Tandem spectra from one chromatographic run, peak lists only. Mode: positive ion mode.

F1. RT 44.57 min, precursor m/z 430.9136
108.9178;4 112.0369;4 116.0308;6 123.1400;4 168.1594;8
297.0990;100 297.2528;5 322.1115;4 339.0931;11 368.9235;7
404.0396;12 409.7613;5 421.0708;4 421.8260;4 426.0008;13

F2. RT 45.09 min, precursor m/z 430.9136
112.0971;20 173.8785;41 190.9973;29 218.1024;29 221.0183;32
221.9426;100 222.0001;25 233.8257;24 297.3423;24 324.3091;64
341.9311;20 401.9185;46

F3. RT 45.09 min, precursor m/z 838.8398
144.9669;26 158.9571;77 226.9489;100 227.0208;13 228.9655;42
259.1653;13 290.8591;23 294.9320;18 367.2036;10 437.1805;20
488.3259;22 610.8998;23 681.7947;15 702.3233;12 753.8243;10
758.8406;11 758.9017;10 776.2066;11

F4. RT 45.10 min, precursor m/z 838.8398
158.9675;24 162.9454;21 163.9368;14 194.9243;11 226.9529;26
232.7808;16 298.9172;51 298.9680;15 357.2471;10 435.6608;12
554.2759;100 554.3503;19 554.4308;11 571.2576;15 594.9833;16
615.4173;12 688.4712;11 799.3486;15

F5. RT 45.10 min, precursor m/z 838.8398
158.9664;100 159.0526;7 159.1507;8 162.0169;14 162.9355;26
165.9412;43 186.9305;11 199.0915;23 210.9224;10 259.1945;6
305.1481;6 333.0096;8 455.8769;11 527.7164;5 541.4366;37
614.9013;12 633.4477;6 835.4619;19

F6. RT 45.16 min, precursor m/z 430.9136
102.9989;5 120.8514;5 134.0994;11 158.9597;71 159.0381;8
162.9496;100 167.0739;46 172.1247;23 175.8009;5 209.9548;5
230.0450;6 241.2944;7 274.7750;6 316.8797;32 317.0947;7
323.1983;7 353.9076;14 411.4211;5

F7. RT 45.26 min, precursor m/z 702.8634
132.1732;17 132.9878;23 158.9633;43 159.0005;12 161.8518;12
168.0835;34 181.0348;11 181.1206;20 185.2282;11 226.9571;36
301.2097;62 398.8911;16 430.8511;24 505.3865;100 505.4503;24
505.4968;18 557.1097;38 601.7408;19

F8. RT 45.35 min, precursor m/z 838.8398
158.9617;90 159.0070;14 226.9445;100 230.9298;21 241.0712;25
285.0452;22 294.9246;40 294.9839;17 298.9075;21 304.9673;41
305.0230;16 313.9667;14 362.9171;16 364.9277;47 437.0656;37
444.0265;21 703.3326;28 753.9639;38

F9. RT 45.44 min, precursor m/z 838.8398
162.9356;52 164.9212;71 184.9204;53 184.9731;14 211.9884;100
286.8531;41 287.2356;26 304.2208;20 341.2091;24 531.6848;13
539.1613;16 549.6261;37 569.4565;48 618.2410;30 658.8029;27
738.1332;12 813.3040;24 831.6276;15

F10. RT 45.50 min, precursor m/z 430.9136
108.0400;43 108.0715;9 119.0598;32 145.0996;5 158.9600;100
181.0891;5 185.0186;6 186.9515;9 194.2421;6 248.1635;7
248.2016;7 256.2895;6 279.0731;6 316.7057;6 341.0598;5
425.9570;6

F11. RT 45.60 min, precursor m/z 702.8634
158.9635;100 159.0002;28 210.0877;15 210.9937;42 226.9461;22
228.0054;21 229.2049;12 231.1122;10 233.0726;17 250.9945;9
299.9521;17 301.2002;20 301.2628;14 353.0406;13 379.7582;25
433.1943;10 439.1776;15 520.3569;12

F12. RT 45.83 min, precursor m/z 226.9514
104.5239;45 153.7699;85 154.0626;100 162.3599;74 164.0002;35
174.5803;21 183.2352;24 201.4346;18 206.3549;21 207.5572;18
222.5453;21

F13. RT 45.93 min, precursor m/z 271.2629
113.9115;7 115.0483;48 115.1498;6 115.8742;7 141.0713;11
143.0696;100 163.1336;7 165.8607;8 173.7978;7 174.0431;64
179.0304;8 186.8649;9 217.1135;6 257.1463;7

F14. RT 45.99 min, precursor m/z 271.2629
108.8527;13 115.9731;13 117.0488;27 122.0969;29 129.9876;8
138.8182;12 173.9093;11 175.1594;8 179.0811;100 212.0956;67
217.0845;25 230.9701;15 233.0614;13 258.1071;19

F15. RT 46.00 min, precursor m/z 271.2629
104.0498;44 104.0883;9 106.9623;44 117.0536;100 117.1173;8
181.0566;39 200.2249;11 229.0831;72 229.2216;8 243.7529;7

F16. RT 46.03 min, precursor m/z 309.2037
103.0528;100 103.1015;7 106.0691;33 106.1132;13 106.9598;26
107.0037;6 138.1343;8 158.0943;11 160.1050;17 165.0744;6
167.0692;13 172.0830;9 176.9554;31 177.1172;7 178.0717;39
222.1327;10 222.1754;6 261.2529;5

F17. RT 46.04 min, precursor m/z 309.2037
100.9476;11 101.0016;8 107.9573;40 108.0043;7 109.9589;74
110.0138;5 127.0548;16 141.0703;29 141.1208;7 141.1711;6
152.0647;21 167.9240;30 192.0750;100 192.1459;6 226.2401;8

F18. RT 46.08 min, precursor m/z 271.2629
103.0758;69 110.9606;25 120.8705;23 130.0596;61 162.9714;14
163.1701;24 168.9285;46 168.9708;18 170.9841;100 171.0207;21
173.9675;54 182.0230;44 201.1005;13 223.0750;44 225.0636;13
232.0806;57 252.0817;43

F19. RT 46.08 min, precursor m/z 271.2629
106.9611;80 107.0062;10 108.1424;10 108.9475;100 108.9693;48
120.0750;50 120.9225;46 120.9892;8 122.9395;28 127.9916;17
140.9187;10 144.9337;16 167.9337;15 182.0440;11 195.0973;13
196.8741;15 251.1868;8 258.0811;66

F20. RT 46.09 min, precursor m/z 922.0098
104.9474;92 229.9264;80 232.8974;82 343.1275;46 407.9325;100
490.8080;36 539.9813;31 565.9569;60 591.9102;37 594.6997;32
713.3475;40 716.7104;32 728.4591;56 778.9355;44 789.8839;57
791.9796;51 849.7963;44 849.8598;39

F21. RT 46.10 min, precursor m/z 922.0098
146.0165;48 178.0789;21 225.9259;32 268.0197;33 278.1467;45
299.1146;29 320.9148;25 324.2616;26 337.1886;34 357.9434;25
483.5588;38 484.2466;23 517.4766;23 530.2332;39 593.2997;100
674.0954;21 678.9783;27 799.7147;34

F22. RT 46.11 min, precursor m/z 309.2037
108.9637;47 120.0887;11 120.8851;63 122.9362;62 122.9709;100
123.9393;30 150.8680;11 166.9288;11 182.0899;18 198.8869;38
198.9288;11 203.9022;11 208.7726;11 238.1230;11 250.8509;17
250.8820;18 280.1037;16 290.7228;15

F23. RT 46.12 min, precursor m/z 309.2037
105.9642;100 136.9877;7 156.9607;50 177.0474;20 190.8942;27
192.1399;15 192.1717;8 202.8727;4 204.0850;23 204.1180;5
205.0682;23 205.1006;8 246.0622;46 246.1207;7 246.2042;5

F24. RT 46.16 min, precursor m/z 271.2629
108.9606;100 117.0675;80 124.9359;35 140.9681;36 158.8813;40
168.9222;44 184.9661;45 184.9948;18 190.9518;26 190.9715;19
194.9478;22 195.9551;25 209.8033;23 210.9128;59 212.1265;49
246.0989;23 249.1001;33 252.9482;26

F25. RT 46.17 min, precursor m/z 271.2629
102.9222;12 110.9607;39 111.0012;6 121.9425;100 121.9794;19
122.9346;70 139.8869;10 144.0776;46 144.1916;7 168.9191;21
173.0608;6 197.8926;9 203.0745;23 203.1263;6 216.0795;18
216.9426;5 249.9801;13 258.8516;15

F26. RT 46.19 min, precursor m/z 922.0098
141.0458;22 180.1051;22 185.9495;23 194.0914;56 216.9420;28
220.1087;33 232.9134;56 233.0684;43 253.9472;41 259.1185;25
445.9917;51 486.7078;24 509.0609;100 590.1312;36 592.4430;26
672.7360;61 727.9199;39 855.0826;21

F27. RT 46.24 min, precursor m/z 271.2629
100.9516;41 103.0740;24 114.9665;20 138.9162;77 140.9154;100
140.9429;33 147.9440;39 156.8877;19 159.8904;21 170.9332;26
171.9620;17 176.9092;23 184.9686;42 185.9348;25 191.9454;56
200.9467;30 209.9963;20 227.0611;80

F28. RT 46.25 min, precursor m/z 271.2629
122.9404;46 138.9149;53 141.0571;32 141.0950;42 142.9290;22
147.1483;36 149.9531;18 150.9659;56 154.9583;25 156.9197;100
170.9351;52 180.0775;42 182.8932;18 184.9409;56 187.0444;19
191.9398;17 208.9211;45 218.8859;48

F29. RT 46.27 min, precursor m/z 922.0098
147.0716;100 199.0810;31 207.1205;46 212.9093;95 229.9225;99
233.1085;34 341.9441;30 354.0239;20 382.0342;37 398.1224;29
405.1744;23 428.2035;32 454.2270;51 519.3515;72 531.2487;30
634.0469;24 637.2342;44 750.3557;28

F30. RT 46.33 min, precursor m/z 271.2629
104.9055;41 116.9291;70 128.9016;51 138.9118;24 143.9406;33
144.0831;35 150.9442;58 151.9662;42 153.9663;54 156.8867;24
168.0785;30 196.9743;100 197.0168;32 204.0766;24 207.9248;52
208.9199;31 213.9741;43 253.8624;23

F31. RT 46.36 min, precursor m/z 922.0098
155.9794;34 170.1000;44 189.9392;22 236.9605;52 269.7271;21
307.1592;66 324.2660;18 326.1096;35 337.1864;37 423.0927;30
466.2460;21 613.5085;25 711.9195;100 753.8121;33 791.9839;29
820.9856;20 826.6005;26 835.1915;25

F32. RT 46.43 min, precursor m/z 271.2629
101.9409;13 104.0768;61 112.9241;27 115.9748;19 128.0527;27
138.9126;14 139.8840;54 142.9361;18 155.8876;30 165.8736;12
172.9559;23 178.9177;32 184.8448;20 185.9352;17 186.9366;100
202.8711;22 212.9467;14 213.8539;26

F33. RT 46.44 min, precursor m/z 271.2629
102.9100;10 105.0668;8 116.9269;23 126.9584;33 130.8871;11
138.9190;100 138.9599;18 140.9270;17 142.9268;29 142.9535;19
143.1824;8 184.8710;26 196.9659;32 229.0916;6 232.8377;22
236.0237;6 254.8375;46 254.8814;9

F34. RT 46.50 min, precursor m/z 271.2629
101.9453;41 103.0628;30 120.8831;84 120.9593;29 126.9658;33
127.0436;46 138.9179;100 140.8885;24 140.9158;37 168.9344;67
174.8768;33 181.9532;57 186.9331;81 198.8863;37 198.9478;27
210.9204;25 228.2468;24 264.9499;27

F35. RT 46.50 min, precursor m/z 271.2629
100.9330;31 112.0362;39 112.9102;22 120.8949;30 125.9369;32
125.9773;19 132.9046;29 133.0189;17 139.8804;29 139.9020;14
140.9192;16 160.9106;33 161.0130;13 167.9354;64 168.9509;100
175.0440;53 181.9085;38 211.9475;63

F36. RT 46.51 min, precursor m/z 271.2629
100.9518;5 122.8863;5 128.9146;7 128.9410;4 136.8970;13
138.9297;20 139.9187;5 140.9232;9 140.9563;5 154.8810;100
154.9697;7 182.9056;8 189.0666;32 191.1747;15 214.0719;42
224.8145;8 228.0729;4 266.1878;7

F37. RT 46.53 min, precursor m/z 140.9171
100.8913;19 102.0444;65 102.0879;9 104.0598;8 104.1037;7
111.8944;42 115.0540;100 115.1128;6 116.9338;56 116.9672;12
117.0187;7 118.0611;6

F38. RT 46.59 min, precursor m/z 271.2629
100.1003;6 100.9306;10 100.9757;8 101.9397;70 102.0018;8
102.9105;6 112.9844;63 116.9326;61 158.9168;8 166.8868;7
167.9344;100 167.9971;12 168.0829;6 182.0967;5 190.1637;14
214.0685;26 222.8632;6 230.0431;6

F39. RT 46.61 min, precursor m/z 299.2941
106.9471;64 114.9249;100 130.0608;33 130.1224;7 138.9179;89
138.9514;19 138.9946;8 140.0620;54 140.1317;9 143.9476;9
150.8957;15 150.9442;8 152.0635;56 171.9000;20 190.1021;12
193.2428;26 195.9724;11 198.8814;36

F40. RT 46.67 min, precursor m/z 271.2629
140.9204;32 145.0997;23 152.9605;47 168.9383;75 180.9176;34
183.9033;31 185.9599;34 189.9448;35 196.9666;67 199.9068;26
202.9030;31 203.1406;66 210.9821;36 211.9477;100 212.9468;20
231.8084;13 237.9356;17 267.9006;20

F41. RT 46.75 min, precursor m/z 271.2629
103.0704;82 112.9125;20 116.9298;84 137.9613;100 142.9407;95
152.9701;22 158.9118;39 185.9513;40 186.9506;19 202.8998;20
211.9463;63 212.9419;97 213.8984;25 213.9395;47 213.9832;23
227.9258;36 230.9103;18 254.9060;36

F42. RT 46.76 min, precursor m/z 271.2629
107.8549;12 120.0785;66 122.9102;50 129.0696;14 135.9025;100
142.9482;37 143.9527;49 144.8858;78 155.9850;89 156.9734;12
166.9406;43 168.9482;60 169.0423;14 170.8616;72 185.9834;14
199.8257;52 204.9667;12 226.0768;41

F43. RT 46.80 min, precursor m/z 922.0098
191.8121;14 213.9430;45 226.8295;15 228.9080;34 229.9399;17
295.1803;25 296.1152;100 300.9597;17 377.8849;16 380.8854;63
451.9420;14 544.9618;57 545.0155;18 569.4083;38 660.7680;55
660.8477;14 679.9057;26 740.9651;17

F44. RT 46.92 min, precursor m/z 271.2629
104.0776;100 107.0769;39 122.1014;59 128.9043;22 132.9004;44
141.9131;24 153.9702;22 164.8670;66 168.8696;15 178.1544;23
179.1090;24 184.9124;44 185.0421;31 214.9426;29 225.8087;24
229.9028;41 239.2844;14 256.9432;17

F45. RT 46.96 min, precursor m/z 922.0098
145.8433;26 151.8123;53 199.9309;82 199.9893;23 208.0897;100
216.9639;45 217.0121;30 249.1571;75 261.9425;20 367.3676;24
477.3680;23 494.4003;30 584.7590;75 584.8430;27 790.9902;22
808.4127;31 818.8494;59 839.1077;40

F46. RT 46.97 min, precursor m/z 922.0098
151.9440;92 166.9827;10 175.9844;100 178.0517;8 320.1059;15
357.9503;39 454.1156;8 462.9676;60 483.0035;10 573.9505;24
574.0001;9 642.6023;14 654.6958;24 668.4442;14 771.0236;26
799.6409;11 891.0157;28 912.6943;10

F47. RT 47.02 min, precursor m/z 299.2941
152.1669;12 154.8830;100 169.8565;22 170.8655;22 178.9501;40
190.8890;42 195.0540;25 196.8649;12 197.8992;26 206.8878;21
213.8553;62 213.9056;9 214.9409;40 216.8505;22 254.9168;28
261.0996;16 261.1270;10 270.1430;13

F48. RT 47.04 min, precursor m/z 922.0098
144.1920;23 250.9329;45 301.2592;100 301.3169;31 321.9306;24
353.6705;18 385.9938;29 428.0071;21 429.4661;17 464.4877;20
560.3948;20 566.9545;57 647.0461;16 713.4579;23 740.4239;19
790.9682;56 809.9443;43 884.4483;40

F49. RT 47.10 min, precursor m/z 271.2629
105.0670;100 115.0488;42 140.9851;11 141.9483;14 142.0289;6
142.9188;34 142.9526;9 151.9645;31 166.9377;26 166.9611;12
198.2335;5 244.7985;62 244.8791;15 257.9789;5

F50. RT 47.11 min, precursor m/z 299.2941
104.0768;9 117.0880;59 117.1228;18 120.9431;5 128.9118;100
129.9927;6 132.9011;22 144.0535;6 149.1319;13 168.8646;8
168.9259;10 171.0089;16 197.8873;22 216.0858;54 216.1664;6
240.8652;5 252.9021;18 286.0996;23

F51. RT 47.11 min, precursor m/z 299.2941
107.0837;100 132.9015;24 132.9221;13 136.8773;11 145.9547;11
148.9432;34 153.8706;30 153.9059;11 161.0574;82 170.8546;42
178.9627;7 191.1745;7 192.0520;10 199.0134;13 213.8690;15
213.9382;6 215.9567;24 235.7855;9

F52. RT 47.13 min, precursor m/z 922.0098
205.0175;66 238.7304;10 321.7444;37 369.9570;65 370.0223;15
379.3887;10 537.2958;21 565.9655;13 629.5979;19 629.6647;10
678.9797;100 679.0950;19 696.6416;90 716.8462;30 761.5061;10
834.1919;23 840.8444;11 922.0167;32

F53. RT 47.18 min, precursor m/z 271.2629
103.0707;34 112.0805;10 112.8968;38 128.9038;24 142.9400;100
154.8851;13 168.9325;60 183.9111;38 187.1168;11 201.9092;12
202.9050;85 209.9842;10 211.9435;16 227.9073;20 246.0944;37
250.1052;11 256.9473;12 256.9720;11

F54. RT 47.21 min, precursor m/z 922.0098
267.2473;15 284.8084;5 308.7868;100 308.9486;8 364.9005;5
525.4637;7 525.8586;9 546.9472;39 547.1678;6 597.1844;8
639.7110;8 656.9756;17 680.0285;12 688.8911;7 772.0642;10
802.8894;5 811.9509;6 891.6274;13

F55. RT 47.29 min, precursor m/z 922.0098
125.9172;27 141.8213;25 158.0007;17 281.0959;52 480.8800;66
502.8410;49 548.8540;20 605.2284;40 645.2550;26 661.6859;32
687.6635;36 746.5182;58 789.9648;40 794.8232;27 823.3855;39
844.4288;100 844.4922;30 914.2452;32

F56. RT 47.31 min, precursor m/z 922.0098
127.8802;34 132.9931;15 164.9712;26 167.9371;13 186.9600;100
229.9235;37 232.9262;32 236.2924;22 319.6538;26 328.9005;13
331.0115;22 359.9526;23 383.9352;18 385.4521;17 430.9924;19
496.9387;33 847.5051;34 877.8690;21

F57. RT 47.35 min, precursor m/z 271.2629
121.1017;45 123.9632;13 142.9458;68 158.9058;16 158.9310;15
186.8570;12 187.9562;33 210.9506;83 212.2676;12 212.9410;82
213.2100;16 213.9425;100 213.9805;20 217.9357;15 250.8246;37
253.2344;16 256.9366;22 256.9681;13

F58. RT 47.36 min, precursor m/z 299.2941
103.0789;21 107.0808;23 154.8746;64 182.8606;26 183.9069;65
197.0319;33 197.8679;25 210.8813;83 210.9279;15 212.8675;16
242.0356;22 245.7825;55 249.8322;100 257.8678;75 259.0561;16
265.8911;14 270.7837;45 270.8190;18

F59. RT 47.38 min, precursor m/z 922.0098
302.9727;19 323.2297;19 323.2692;9 368.4422;10 374.0287;16
443.0962;9 511.8493;28 541.4268;19 545.9421;30 546.9042;30
566.9408;24 678.9467;27 732.0798;9 790.9843;100 829.8511;18
854.3334;30 868.8106;27 890.2456;20

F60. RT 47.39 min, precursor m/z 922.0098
176.9888;10 216.9518;15 248.9015;39 250.9162;100 260.7165;7
299.3518;13 316.1657;9 316.2099;7 376.9262;8 405.1426;9
431.9363;12 600.3117;9 610.7120;9 717.9937;12 746.8831;11
790.9782;22 794.3869;11 911.1981;9

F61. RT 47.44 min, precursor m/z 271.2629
109.9356;6 115.0577;30 115.8826;5 120.8864;6 126.9152;11
142.9383;100 143.0078;10 143.9413;38 143.9673;22 170.9491;26
190.8001;5 211.9391;23 211.9877;10 212.1456;15 213.0125;21
216.0775;22 222.1161;5 245.2143;16

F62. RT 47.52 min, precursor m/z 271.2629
105.0660;33 117.0838;9 143.9179;12 170.8599;11 183.9064;35
186.8924;33 195.8795;29 203.1413;23 210.9452;65 211.0754;11
211.9529;19 212.9431;100 217.2054;12 228.8939;31 228.9478;23
229.0362;10 240.2507;15 242.8079;26

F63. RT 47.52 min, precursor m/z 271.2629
116.9228;10 141.9408;100 141.9997;7 142.9254;18 142.9641;19
143.0667;6 158.9118;7 163.0893;4 163.8991;4 167.9310;5
168.9316;25 184.9069;6

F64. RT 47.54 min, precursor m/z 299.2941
130.0664;26 142.9463;37 142.9818;30 167.0836;19 197.8722;58
199.2491;21 203.0175;89 214.8535;29 214.8775;32 239.1887;100
241.1886;51 267.0551;21

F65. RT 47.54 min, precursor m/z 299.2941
119.9272;9 125.8671;100 125.9369;11 132.0791;9 155.8864;51
155.9148;21 169.8638;88 169.9283;7 169.9818;15 170.8683;18
176.9969;10 187.0750;12 218.8644;29 218.9391;27 286.2885;7

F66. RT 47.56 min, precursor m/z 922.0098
117.9931;5 202.8581;6 218.9397;10 229.9159;8 321.9193;21
342.9040;10 406.1082;5 431.2160;9 480.2363;100 480.4942;4
480.9249;5 492.4098;19 564.9765;7 595.0643;7 680.5563;8
697.5895;5 697.6304;5 918.9288;17

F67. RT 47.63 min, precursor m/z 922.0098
151.1450;31 151.1704;21 223.9574;23 228.9308;46 280.1020;13
337.1760;34 446.4458;37 533.3997;18 549.8375;24 575.7764;14
612.7783;42 741.9465;65 789.9872;100 790.9640;16 835.8742;47
852.7993;21 855.2958;68 855.4197;17

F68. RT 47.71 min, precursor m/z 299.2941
124.0482;39 133.1208;11 154.8838;54 154.9121;17 154.9585;4
167.0750;30 167.1051;13 170.8665;100 171.1187;4 173.0029;18
180.8876;4 201.9664;5 214.8497;15 247.3022;4

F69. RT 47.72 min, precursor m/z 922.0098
284.0617;32 297.1611;31 324.0811;21 385.8139;25 385.8724;18
405.7821;16 410.2676;58 419.0548;16 426.6631;32 645.9025;32
677.9645;48 678.9741;54 690.2615;100 704.4476;61 789.9453;53
799.5817;18 799.6663;17 832.2459;27

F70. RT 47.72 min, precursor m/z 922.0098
136.0599;6 216.2220;14 248.9047;21 260.7755;9 359.9352;13
360.0268;7 395.0507;5 449.9519;10 521.5950;15 530.9600;8
539.2053;22 565.9624;14 593.3369;6 615.9688;6 813.3882;100
813.5272;7 863.2868;13 888.9599;7

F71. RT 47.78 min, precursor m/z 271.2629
117.9351;45 118.0050;10 120.9468;29 121.0288;8 154.8365;11
160.1878;27 161.9430;5 167.9449;56 212.9458;100 212.9773;34
213.0805;9 216.0750;22 228.8257;11 257.0734;53

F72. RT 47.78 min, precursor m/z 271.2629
141.9400;39 200.0629;100 201.1157;5 211.8625;12 212.0391;6
218.8612;27 219.0049;6 264.7615;12

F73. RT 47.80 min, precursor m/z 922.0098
158.1095;77 189.9434;90 189.9914;35 250.9403;42 334.8605;42
445.0025;76 459.5630;26 488.1108;34 489.0600;59 496.5298;35
499.0594;70 566.9393;24 636.4496;56 771.0411;90 790.9761;90
824.1696;34 824.2387;35 910.5908;100

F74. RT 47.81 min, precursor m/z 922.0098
135.9141;12 142.1818;24 167.9394;43 172.0232;13 217.9691;10
229.9120;31 239.9591;38 250.9105;38 250.9854;18 431.9426;48
462.9942;100 463.0612;15 604.6191;51 636.9756;30 637.0427;10
637.1211;11 637.2977;10 669.5919;61

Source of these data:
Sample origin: Mostuea brunonis
Mass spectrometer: Agilent 6530 QTOF
Preparation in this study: Stem alkaloid extract analysed on an Agilent 6530 QTOF.
This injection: material: stem; extract: alkaloid extract; method: Agilent 6530 QTOF
Dataset: Mostuea brunonis stem alkaloid extract
Keywords: Alkaloid, sarpagane, Gelsemiaceae
